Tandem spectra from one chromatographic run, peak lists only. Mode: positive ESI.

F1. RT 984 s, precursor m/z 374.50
ABUNDANT [over 25%]: 357.2788, 358.2820
LESS ABUNDANT [5 to 25%]: 133.0989, 135.1170, 149.0227, 161.1316, 175.1474, 215.1791, 339.2661, 353.2081, 357.1339, 358.1340, 371.2718, 372.3101

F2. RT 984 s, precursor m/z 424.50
ABUNDANT [over 25%]: 357.2803, 358.2839
LESS ABUNDANT [5 to 25%]: 275.2025, 321.2565, 339.2688, 375.2917, 393.3005, 408.2931, 409.1431, 410.3207, 415.2793
LOW ABUNDANCE [up to 5%]: 185.1191, 415.1239, 417.2102

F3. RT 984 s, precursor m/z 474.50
ABUNDANT [over 25%]: 184.0746
LESS ABUNDANT [5 to 25%]: 104.1074, 185.0772, 311.2602, 337.2750, 341.0174, 429.0916, 445.1212, 446.1174, 447.1171, 453.2374, 463.2530, 464.2896, 469.2176

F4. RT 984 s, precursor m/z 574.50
ABUNDANT [over 25%]: 441.0972, 559.1954, 560.1964, 563.3304, 568.1395
LESS ABUNDANT [5 to 25%]: 337.2717, 527.1680, 551.3053, 553.3051, 555.2950, 558.2831, 561.3118, 561.3769, 562.3174

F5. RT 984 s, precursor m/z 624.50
ABUNDANT [over 25%]: 355.0719, 361.2725, 603.2939, 610.1896, 611.1828, 612.1848, 616.1775, 617.1832, 617.3688
LESS ABUNDANT [5 to 25%]: 356.0743, 615.4494, 619.3767, 619.4922, 621.2992

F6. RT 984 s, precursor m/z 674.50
ABUNDANT [over 25%]: 329.1485, 616.1752, 617.1782, 654.1269, 655.3577, 659.2598, 660.2535, 661.2631, 661.3940, 662.2687, 666.3668, 671.3018, 672.3163, 674.5091

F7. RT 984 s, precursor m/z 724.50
ABUNDANT [over 25%]: 184.0737, 343.0743, 357.2823, 703.5830, 704.4843, 705.4156, 707.4106, 708.4407, 709.4277, 710.4043, 711.4003, 713.3642, 720.3296, 721.2397

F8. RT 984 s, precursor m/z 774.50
ABUNDANT [over 25%]: 357.2800, 358.2836
LESS ABUNDANT [5 to 25%]: 339.2668, 375.2894, 749.5770, 750.9744, 751.4409, 751.5721, 758.2409, 767.5693
LOW ABUNDANCE [up to 5%]: 759.3925, 761.4034, 765.3922, 768.5839

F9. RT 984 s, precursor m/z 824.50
ABUNDANT [over 25%]: 415.2802, 431.2528, 432.2567
LESS ABUNDANT [5 to 25%]: 357.2739, 416.2889, 785.5918, 786.5937, 801.4342, 805.4739, 807.5774, 817.4034, 818.5144, 819.4025, 822.4372

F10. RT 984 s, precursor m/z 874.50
ABUNDANT [over 25%]: 469.2151, 489.2202, 505.1909, 507.1924, 532.2861, 579.5316, 857.3774, 858.3925, 861.5116, 863.3999, 865.5327, 865.8054, 868.4806, 869.9379

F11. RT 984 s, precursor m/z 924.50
ABUNDANT [over 25%]: 511.1913, 516.3036, 517.3170, 527.1857, 532.2820, 533.2845, 903.4816, 907.2472, 907.4420, 908.2771, 913.6198, 917.5995, 919.4474, 920.4619

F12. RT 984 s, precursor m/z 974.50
ABUNDANT [over 25%]: 532.2868, 951.4774, 955.4737, 956.8077, 957.4034, 958.7767, 959.7869, 959.9939, 961.7983, 965.5475, 967.5209, 970.5404, 971.2357, 971.3853

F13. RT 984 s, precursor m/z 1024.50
ABUNDANT [over 25%]: 532.2809, 616.1732, 618.1750, 702.3442, 1003.3612, 1008.4675, 1009.4615, 1010.4532, 1011.3684, 1013.5481, 1015.3234, 1015.5986, 1017.3698, 1019.5385

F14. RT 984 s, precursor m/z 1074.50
ABUNDANT [over 25%]: 416.2114, 516.3126, 532.2755, 1050.5419, 1053.3329, 1057.2861, 1057.9104, 1059.5298, 1060.5519, 1061.5492, 1062.6115, 1062.8816, 1068.6399, 1070.7670

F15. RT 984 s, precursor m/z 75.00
ABUNDANT [over 25%]: 59.0491
LESS ABUNDANT [5 to 25%]: 53.0028, 53.0357, 60.0452, 60.0817, 61.0398, 69.0447, 70.0632, 72.0415, 72.0782
LOW ABUNDANCE [up to 5%]: 51.0212, 58.0648, 65.0373, 73.0655

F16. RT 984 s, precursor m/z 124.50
ABUNDANT [over 25%]: 58.0652, 59.0495, 59.0721, 118.0858
LESS ABUNDANT [5 to 25%]: 65.0401, 72.0807, 73.0657, 91.0554, 93.0592, 107.0749, 109.0770, 114.0916, 120.0811, 121.0287

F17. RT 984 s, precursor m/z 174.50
ABUNDANT [over 25%]: 91.0565, 105.0696, 107.0536, 121.0290, 133.0633, 135.0460, 135.1134, 149.0229, 157.1046, 158.0989, 158.1546, 162.1150, 163.0381
LESS ABUNDANT [5 to 25%]: 130.0644

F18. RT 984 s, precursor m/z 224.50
ABUNDANT [over 25%]: 93.0700, 111.1165, 149.0220, 205.1577, 220.1807
LESS ABUNDANT [5 to 25%]: 57.0700, 141.0000, 159.0623, 165.0557, 175.1463, 203.1476, 206.1625, 217.1092, 219.1746

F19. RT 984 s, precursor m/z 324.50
ABUNDANT [over 25%]: 129.0175, 143.0321, 185.0799, 217.1069, 312.3239, 319.1722
LESS ABUNDANT [5 to 25%]: 112.8950, 197.9274, 259.1563, 277.2129, 308.2720, 311.2139, 321.1321, 321.2583

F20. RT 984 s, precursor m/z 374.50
ABUNDANT [over 25%]: 357.2783, 358.2834
LESS ABUNDANT [5 to 25%]: 135.1164, 147.1164, 149.0234, 161.1311, 215.1807, 275.1999, 339.2691, 353.2061, 357.1348, 359.1410, 371.2743, 372.3108

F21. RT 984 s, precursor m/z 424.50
ABUNDANT [over 25%]: 357.2807, 358.2830
LESS ABUNDANT [5 to 25%]: 135.1175, 147.1164, 195.1245, 339.2674, 375.2888, 403.2317, 407.2680, 408.2885, 409.1449, 410.3156, 415.1081, 415.2831

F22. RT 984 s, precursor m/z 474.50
ABUNDANT [over 25%]: 184.0726
LESS ABUNDANT [5 to 25%]: 104.1061, 124.9977, 185.0757, 311.2570, 337.2739, 341.0183, 342.0193, 429.0901, 445.1211, 446.1251, 452.2857, 453.2088, 464.2855

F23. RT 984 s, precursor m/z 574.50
ABUNDANT [over 25%]: 559.1984, 560.2026, 568.1537
LESS ABUNDANT [5 to 25%]: 441.1025, 521.2414, 551.3294, 559.3376, 561.2054, 561.2977, 561.3688, 563.3325, 565.3014, 569.1509, 571.3214

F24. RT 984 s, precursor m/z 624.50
ABUNDANT [over 25%]: 355.0688, 603.2946, 610.1816, 611.1834, 616.1734, 617.1748
LESS ABUNDANT [5 to 25%]: 361.2719, 604.3209, 612.1821, 613.1891, 617.3658, 618.1804, 618.3568, 621.3416

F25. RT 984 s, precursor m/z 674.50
ABUNDANT [over 25%]: 329.1514, 429.0858, 616.1744, 617.1761, 654.1406, 657.3464, 659.2587, 660.2709, 661.2521, 661.3856, 662.2722, 663.2313, 671.3086, 674.4969

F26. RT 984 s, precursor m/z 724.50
ABUNDANT [over 25%]: 184.0724, 343.0733, 656.1310, 701.2170, 703.5703, 704.5748, 705.4173, 706.4251, 709.4095, 710.4091, 711.4063, 717.2031, 720.3271, 722.4851

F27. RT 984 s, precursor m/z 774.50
ABUNDANT [over 25%]: 357.2797, 358.2824
LESS ABUNDANT [5 to 25%]: 339.2695, 375.2923, 376.2904, 393.2968, 749.5698, 750.5655, 758.2238
LOW ABUNDANCE [up to 5%]: 754.4219, 759.2169, 760.2333, 767.5781, 769.4427

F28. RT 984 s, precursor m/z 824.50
ABUNDANT [over 25%]: 415.2774, 431.2575, 432.2580
LESS ABUNDANT [5 to 25%]: 357.2769, 410.3240, 416.2846, 433.2590, 785.5956, 786.5976, 787.6060, 805.4529, 807.5829, 819.3902, 820.4438

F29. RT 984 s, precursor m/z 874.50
ABUNDANT [over 25%]: 469.2076, 473.2491, 489.2185, 505.1896, 532.2700, 852.4933, 857.3938, 858.3927, 859.3871, 861.5074, 863.3800, 866.9200, 868.4041, 870.4736

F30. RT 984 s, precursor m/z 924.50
ABUNDANT [over 25%]: 516.3063, 527.1663, 532.2781, 903.4745, 908.4598, 921.4917
LESS ABUNDANT [5 to 25%]: 416.2204, 469.2139, 533.2845, 905.4974, 910.5922, 914.4479, 920.4673, 922.8386

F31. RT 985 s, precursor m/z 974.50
ABUNDANT [over 25%]: 532.2853, 919.4626, 921.4500, 951.4147, 953.2233, 953.5388, 957.4636, 961.3169, 964.6503, 968.4729, 970.5338, 972.0552, 972.4847, 974.5082

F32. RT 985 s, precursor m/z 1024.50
ABUNDANT [over 25%]: 416.2206, 532.2792, 616.1724, 617.1867, 1002.5927, 1003.1547, 1007.5104, 1008.4858, 1009.5635, 1010.4422, 1015.3439, 1017.8740, 1018.5942, 1019.5876

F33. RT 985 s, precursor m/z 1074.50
ABUNDANT [over 25%]: 416.2131, 532.2787, 669.3821, 1051.3323, 1051.4456, 1052.5547, 1053.3453, 1054.8773, 1055.0623, 1055.5396, 1057.4153, 1057.6052, 1062.6615, 1068.6204

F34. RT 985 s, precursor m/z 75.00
ABUNDANT [over 25%]: 59.0487
LESS ABUNDANT [5 to 25%]: 53.0023, 60.0470, 60.0791, 61.0268, 69.0444, 70.0654, 72.0802
LOW ABUNDANCE [up to 5%]: 51.0229, 53.0393, 57.0575, 58.8652, 61.0385, 63.9978

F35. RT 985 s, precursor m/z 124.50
ABUNDANT [over 25%]: 58.0657, 118.0876
LESS ABUNDANT [5 to 25%]: 59.0493, 59.0720, 65.0381, 70.0671, 72.0806, 73.0656, 91.0561, 107.0726, 109.0131, 114.0896, 121.0299, 122.0923

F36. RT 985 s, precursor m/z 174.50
ABUNDANT [over 25%]: 77.0391, 133.0630, 135.0431, 149.0222, 158.0953, 158.1536, 163.0400, 170.1004
LESS ABUNDANT [5 to 25%]: 65.0377, 91.0543, 131.0783, 134.0991, 149.1135, 167.0674

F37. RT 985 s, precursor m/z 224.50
ABUNDANT [over 25%]: 69.0690, 93.0687, 149.0218, 159.0619, 165.0533, 205.1573, 217.1026, 220.1813
LESS ABUNDANT [5 to 25%]: 77.0379, 145.1004, 161.0939, 206.1574, 207.1700, 219.1716

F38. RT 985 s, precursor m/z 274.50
ABUNDANT [over 25%]: 149.0228
LESS ABUNDANT [5 to 25%]: 150.0269, 205.0866, 256.2982
LOW ABUNDANCE [up to 5%]: 57.0686, 119.0877, 121.0282, 151.0264, 201.0466, 206.0852, 265.1806, 266.1718, 270.2799

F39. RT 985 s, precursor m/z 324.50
ABUNDANT [over 25%]: 129.0186, 143.0344, 185.0814, 217.1107, 319.1765
LESS ABUNDANT [5 to 25%]: 259.1548, 302.2875, 312.3260, 314.3424, 317.1885, 320.1700, 320.2915, 321.1404, 321.2727

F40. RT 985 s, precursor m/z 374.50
ABUNDANT [over 25%]: 357.2800, 358.2848
LESS ABUNDANT [5 to 25%]: 133.1002, 135.1175, 149.0235, 161.1333, 175.1494, 215.1785, 275.2001, 339.2684, 353.2072, 357.1342, 371.2762, 372.3084

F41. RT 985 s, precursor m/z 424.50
ABUNDANT [over 25%]: 357.2776, 358.2828
LESS ABUNDANT [5 to 25%]: 185.1167, 359.2859, 375.2889, 408.3029, 409.1453, 410.3249, 415.2746
LOW ABUNDANCE [up to 5%]: 135.1191, 149.0235, 275.1995, 409.2623, 416.2932

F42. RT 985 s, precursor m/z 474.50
ABUNDANT [over 25%]: 184.0722
LESS ABUNDANT [5 to 25%]: 104.1068, 185.0785, 257.2266, 337.2733, 338.2732, 341.0128, 429.0839, 445.1171, 446.1183, 453.2289, 464.2881, 465.2805, 469.2136

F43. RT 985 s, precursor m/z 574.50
ABUNDANT [over 25%]: 559.2036, 560.2065, 568.1518
LESS ABUNDANT [5 to 25%]: 337.2762, 441.1022, 521.2444, 529.1815, 551.3022, 553.3095, 554.2199, 561.1954, 561.3230, 563.3381, 570.2976

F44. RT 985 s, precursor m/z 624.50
ABUNDANT [over 25%]: 355.0691, 610.1841, 611.1835, 612.1852, 616.1753, 617.1819
LESS ABUNDANT [5 to 25%]: 221.0842, 361.2756, 603.2964, 613.3180, 614.1846, 615.4528, 617.3654, 621.3187

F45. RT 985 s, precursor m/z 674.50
ABUNDANT [over 25%]: 329.1463, 429.0838, 610.1308, 616.1709, 617.1837, 659.2455, 660.2749, 661.2561, 661.3859, 662.3950, 663.4016, 668.4019, 671.3006, 674.4955

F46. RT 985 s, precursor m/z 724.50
ABUNDANT [over 25%]: 184.0722, 601.1081, 655.1270, 701.2098, 701.5598, 705.4113, 706.4382, 709.4211, 711.4112, 714.3403, 719.3926, 720.3489, 721.4044, 721.5415

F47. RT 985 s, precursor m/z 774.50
ABUNDANT [over 25%]: 357.2771, 358.2813
LESS ABUNDANT [5 to 25%]: 375.2884, 376.2944, 749.5804, 750.5690, 751.5907, 754.4279, 758.2097, 760.2220, 767.5502, 770.4703
LOW ABUNDANCE [up to 5%]: 359.2827, 772.4565

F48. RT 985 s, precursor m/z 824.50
ABUNDANT [over 25%]: 357.2777, 415.2796, 431.2526, 432.2541
LESS ABUNDANT [5 to 25%]: 416.2864, 433.2512, 785.5942, 786.5950, 802.5352, 803.4850, 807.5709, 808.5923, 816.5494, 818.4870

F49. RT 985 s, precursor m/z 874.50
ABUNDANT [over 25%]: 469.2126, 489.2140, 577.5228, 578.5080, 855.5460, 857.3942, 859.4260, 861.4893, 863.4204, 865.5455, 867.5077, 870.3986, 871.4456
LESS ABUNDANT [5 to 25%]: 868.5535

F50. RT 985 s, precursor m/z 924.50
ABUNDANT [over 25%]: 516.3063, 527.1782, 532.2804, 559.2006, 696.4020, 900.8445, 903.4908, 906.6235, 906.8657, 907.4962, 908.4493, 915.4667, 921.4657, 922.4712

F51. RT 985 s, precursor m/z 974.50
ABUNDANT [over 25%]: 532.2754, 951.4569, 952.4551, 955.6506, 956.6022, 958.4049, 961.3815, 961.7396, 962.4676, 962.6595, 963.5469, 965.5315, 968.4170, 971.4478

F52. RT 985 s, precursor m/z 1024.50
ABUNDANT [over 25%]: 532.2793, 616.1822, 617.1755, 654.1409, 1001.4416, 1001.7892, 1003.2501, 1008.4603, 1009.4818, 1010.5079, 1013.5311, 1014.9203, 1015.6112, 1021.3936

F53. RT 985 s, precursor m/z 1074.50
ABUNDANT [over 25%]: 532.2847, 1052.4766, 1052.7817, 1053.3643, 1055.2822, 1056.4479, 1057.6234, 1058.5189, 1062.8595, 1063.5919, 1065.5223, 1068.5676, 1070.9410, 1072.7026

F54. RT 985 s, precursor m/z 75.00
ABUNDANT [over 25%]: 59.0494
LESS ABUNDANT [5 to 25%]: 53.0003, 53.0379, 56.0497, 58.0638, 60.0505, 65.0381, 69.0447, 70.0624, 73.0653
LOW ABUNDANCE [up to 5%]: 50.0160, 60.0800, 61.0364, 72.0776

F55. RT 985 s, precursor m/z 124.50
ABUNDANT [over 25%]: 58.0656, 59.0489, 65.0387, 118.0876
LESS ABUNDANT [5 to 25%]: 59.0721, 72.0822, 73.0653, 77.0377, 91.0570, 109.0102, 114.0935, 119.0888, 121.0279, 122.0955

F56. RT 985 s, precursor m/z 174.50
ABUNDANT [over 25%]: 135.0408, 149.0225, 158.1525, 163.0377
LESS ABUNDANT [5 to 25%]: 77.0368, 93.0679, 102.0891, 117.0541, 121.0257, 133.0611, 136.0472, 158.0967, 162.1190, 170.0919

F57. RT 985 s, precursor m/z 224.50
ABUNDANT [over 25%]: 149.0233, 159.0668, 165.0556, 205.1591, 207.1663, 217.1092, 220.1829
LESS ABUNDANT [5 to 25%]: 91.0544, 93.0689, 109.1010, 141.0009, 145.1035, 219.1748, 222.1085

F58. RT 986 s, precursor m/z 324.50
ABUNDANT [over 25%]: 129.0188, 143.0351, 185.0810, 217.1080
LESS ABUNDANT [5 to 25%]: 133.0952, 199.1690, 259.1595, 304.2992, 312.3253, 313.2394, 317.1112, 319.1773, 320.2938, 321.1381

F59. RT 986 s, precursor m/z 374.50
ABUNDANT [over 25%]: 357.1294, 357.2768, 358.2813
LESS ABUNDANT [5 to 25%]: 133.0998, 135.1143, 147.1139, 149.0217, 161.1304, 175.1465, 201.1589, 215.1796, 275.1994, 339.2630, 372.3090

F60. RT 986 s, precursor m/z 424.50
ABUNDANT [over 25%]: 357.2780, 358.2810
LESS ABUNDANT [5 to 25%]: 195.1266, 339.2670, 341.0198, 341.2632, 359.2784, 375.2854, 376.2779, 393.3059, 409.1425, 410.3208, 415.2814
LOW ABUNDANCE [up to 5%]: 355.2567

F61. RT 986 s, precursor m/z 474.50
ABUNDANT [over 25%]: 184.0719, 337.2724
LESS ABUNDANT [5 to 25%]: 104.1054, 185.0737, 338.2762, 341.0163, 429.0872, 445.1198, 446.1189, 453.2411, 464.2813, 465.2922, 467.2741, 469.2177

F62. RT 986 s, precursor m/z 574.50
ABUNDANT [over 25%]: 559.2041, 560.2047, 561.3187, 568.1477
LESS ABUNDANT [5 to 25%]: 521.2415, 527.1777, 528.1854, 553.2925, 555.1965, 555.3050, 565.3654, 567.3101, 570.3201, 571.3214

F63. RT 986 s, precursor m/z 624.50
ABUNDANT [over 25%]: 610.1808, 616.1728, 617.1768
LESS ABUNDANT [5 to 25%]: 355.0674, 361.2755, 557.1617, 603.3033, 611.1749, 612.1799, 614.1880, 615.4388, 617.3581, 618.1838, 619.3700

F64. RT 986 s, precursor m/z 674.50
ABUNDANT [over 25%]: 329.1502, 616.1722, 617.1735, 654.1268, 659.2646, 661.2508, 661.3882, 671.3128, 674.5036
LESS ABUNDANT [5 to 25%]: 341.0160, 610.1351, 660.2618, 664.3939, 672.2913

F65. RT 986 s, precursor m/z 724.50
ABUNDANT [over 25%]: 184.0717, 655.1364, 701.5737, 703.5781, 704.4797, 704.5722, 705.4271, 706.4224, 709.4225, 710.4096, 711.4015, 712.4651, 719.3259, 720.3350

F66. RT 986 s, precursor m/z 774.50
ABUNDANT [over 25%]: 357.2797, 358.2809
LESS ABUNDANT [5 to 25%]: 339.2658, 375.2914, 376.2962, 749.5628, 758.2359, 760.2156, 767.5662, 769.4349, 772.5668
LOW ABUNDANCE [up to 5%]: 393.3003, 603.1117, 768.5934

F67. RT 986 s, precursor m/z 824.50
ABUNDANT [over 25%]: 415.2794, 431.2570, 432.2617
LESS ABUNDANT [5 to 25%]: 357.2802, 375.2973, 416.2872, 433.2596, 785.5882, 786.5959, 807.4257, 807.5580, 808.5688, 810.3748, 818.4582

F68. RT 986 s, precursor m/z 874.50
ABUNDANT [over 25%]: 431.2588, 469.2179, 486.5477, 489.2183, 494.3257, 505.1896, 785.5897, 807.5881, 857.4019, 860.5681, 861.4822, 863.3901, 864.6943, 869.4172

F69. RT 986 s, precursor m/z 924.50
ABUNDANT [over 25%]: 516.3013, 517.3083, 527.1686, 532.2739, 533.2728, 902.8152, 903.4675, 904.4560, 904.6442, 907.4401, 911.4103, 911.5112, 919.4498, 922.0266

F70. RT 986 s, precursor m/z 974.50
ABUNDANT [over 25%]: 527.1721, 532.2834, 616.1693, 902.2003, 951.4543, 951.5247, 952.5154, 953.5699, 954.5941, 954.8351, 961.5048, 962.4747, 965.5134, 970.5895

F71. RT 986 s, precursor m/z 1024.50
ABUNDANT [over 25%]: 616.1793, 617.1782, 654.1365, 1008.4637, 1010.5236
LESS ABUNDANT [5 to 25%]: 532.2868, 614.1794, 618.1810, 1010.4182, 1015.3802, 1016.3416, 1016.5995, 1020.6954, 1022.2712

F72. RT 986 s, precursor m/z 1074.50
ABUNDANT [over 25%]: 416.2134, 532.2762, 1052.7120, 1053.5728, 1055.0530, 1056.5043, 1057.3813, 1057.7969, 1060.3574, 1060.5922, 1062.4926, 1067.7098, 1068.6757, 1069.4762

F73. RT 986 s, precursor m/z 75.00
ABUNDANT [over 25%]: 59.0485, 69.0447
LESS ABUNDANT [5 to 25%]: 53.0018, 53.0386, 56.0492, 60.0469, 60.0807, 61.0319, 65.0377, 68.0503, 70.0453, 70.0642
LOW ABUNDANCE [up to 5%]: 58.0316, 72.0438

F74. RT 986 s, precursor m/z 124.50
ABUNDANT [over 25%]: 58.0636, 118.0838
LESS ABUNDANT [5 to 25%]: 57.0707, 59.0481, 59.0690, 72.0792, 73.0639, 91.0524, 93.0581, 103.0527, 114.0905, 119.0876, 121.0273, 122.0936

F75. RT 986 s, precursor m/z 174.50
ABUNDANT [over 25%]: 135.0449, 149.0234, 158.1550
LESS ABUNDANT [5 to 25%]: 77.0384, 84.9582, 93.0675, 105.0693, 107.0482, 121.0282, 133.0673, 135.1051, 158.0960, 162.1167, 167.0746

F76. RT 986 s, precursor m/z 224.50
ABUNDANT [over 25%]: 149.0247, 159.0674, 165.0584, 205.1599, 220.1834
LESS ABUNDANT [5 to 25%]: 69.0706, 91.0550, 173.0845, 177.0564, 177.1271, 195.1058, 207.1660, 214.0947, 222.1117

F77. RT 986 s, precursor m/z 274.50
ABUNDANT [over 25%]: 149.0240
LESS ABUNDANT [5 to 25%]: 57.0694, 150.0262, 205.0860, 256.2991
LOW ABUNDANCE [up to 5%]: 95.0845, 107.0862, 119.0861, 121.0310, 201.0498, 237.1859, 239.1476, 251.1979, 265.1805

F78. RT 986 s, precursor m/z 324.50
ABUNDANT [over 25%]: 129.0174, 143.0319, 185.0805, 217.1064, 259.1545, 312.3294, 319.1746
LESS ABUNDANT [5 to 25%]: 112.8958, 139.0009, 282.2764, 301.1352, 307.2454, 311.2122, 321.1338

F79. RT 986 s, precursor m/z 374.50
ABUNDANT [over 25%]: 357.2764, 358.2798
LESS ABUNDANT [5 to 25%]: 133.0969, 135.1145, 147.1140, 149.0205, 149.1306, 161.1307, 175.1469, 215.1765, 275.1996, 353.1979, 357.1277, 372.3088

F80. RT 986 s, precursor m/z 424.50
ABUNDANT [over 25%]: 357.2772
LESS ABUNDANT [5 to 25%]: 112.8951, 135.1158, 149.0204, 161.1308, 195.1277, 203.1777, 358.2810, 375.2917, 408.2838, 409.1401, 409.2787, 410.3072, 415.2864

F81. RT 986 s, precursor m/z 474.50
ABUNDANT [over 25%]: 184.0739, 337.2749, 445.1213
LESS ABUNDANT [5 to 25%]: 104.1070, 257.2252, 311.2592, 338.2766, 341.0205, 429.0884, 430.0923, 446.1191, 453.2388, 462.1663, 467.3058

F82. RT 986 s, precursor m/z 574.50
ABUNDANT [over 25%]: 558.2905, 559.1943, 560.1974, 568.1449
LESS ABUNDANT [5 to 25%]: 521.2413, 527.1699, 551.2770, 552.3870, 555.1814, 559.3011, 561.1997, 563.3430, 567.2805, 570.4139

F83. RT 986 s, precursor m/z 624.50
ABUNDANT [over 25%]: 610.1808, 616.1764, 617.1776
LESS ABUNDANT [5 to 25%]: 355.0688, 356.0712, 361.2725, 557.1588, 603.2927, 611.1859, 612.1813, 613.1761, 614.1847, 617.3611, 618.1727

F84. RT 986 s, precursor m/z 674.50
ABUNDANT [over 25%]: 616.1790, 617.1771, 654.1389, 661.2562, 671.3063, 674.5071
LESS ABUNDANT [5 to 25%]: 329.1538, 357.1380, 429.0941, 618.1755, 659.2527, 662.2595, 665.2507, 666.3735

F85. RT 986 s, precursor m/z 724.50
ABUNDANT [over 25%]: 184.0693, 357.2740, 601.0958, 616.1741, 655.1301, 701.1735, 705.2651, 705.4031, 706.4323, 708.4004, 709.4161, 710.4208, 711.4044, 720.3240

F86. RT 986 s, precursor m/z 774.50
ABUNDANT [over 25%]: 357.2805
LESS ABUNDANT [5 to 25%]: 358.2821, 359.2831, 375.0822, 375.2901, 393.3036, 749.5803, 750.9688, 755.9461, 758.2267, 759.2316, 763.3995, 764.3604, 767.5960

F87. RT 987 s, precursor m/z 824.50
ABUNDANT [over 25%]: 415.2808, 431.2552, 432.2596
LESS ABUNDANT [5 to 25%]: 357.2784, 416.2822, 433.2547, 697.2121, 785.5955, 786.6049, 800.4266, 803.3585, 807.5686, 808.5712, 816.5634

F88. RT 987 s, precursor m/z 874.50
ABUNDANT [over 25%]: 489.2226, 505.1996, 532.2882, 616.1859, 857.3969, 858.5324, 859.5163, 860.4388, 861.5443, 862.5001, 863.3963, 864.4014, 864.6021, 869.3355

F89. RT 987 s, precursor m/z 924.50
ABUNDANT [over 25%]: 516.3101, 527.1744, 532.2784, 616.1636, 752.3441, 902.7739, 903.4484, 906.5115, 907.4397, 909.3423, 910.4542, 911.5503, 914.4375, 914.8453

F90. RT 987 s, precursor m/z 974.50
ABUNDANT [over 25%]: 568.1512, 601.1144, 616.1705, 898.1603, 951.1981, 951.4594, 956.4362, 957.4476, 960.5023, 965.4271, 966.8063, 968.8142, 970.4896, 972.1571

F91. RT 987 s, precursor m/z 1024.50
ABUNDANT [over 25%]: 616.1738, 617.1738, 1008.4634, 1009.4816, 1016.3663
LESS ABUNDANT [5 to 25%]: 654.1315, 1002.6813, 1003.8071, 1010.4761, 1015.3566, 1015.4485, 1015.6367, 1020.5810, 1022.5001

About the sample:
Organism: Homo sapiens
Acquired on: TripleTOF 5600+
Sample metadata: clinical group: NASH with hepatocellular carcinoma; material: serum; method: SWATH positive mode
Project: Metabolomics and Lipidomics Screening Reveal Reprogrammed Signaling Pathways toward Cancer Development in Non-Alcoholic Steatohepatitis
MassIVE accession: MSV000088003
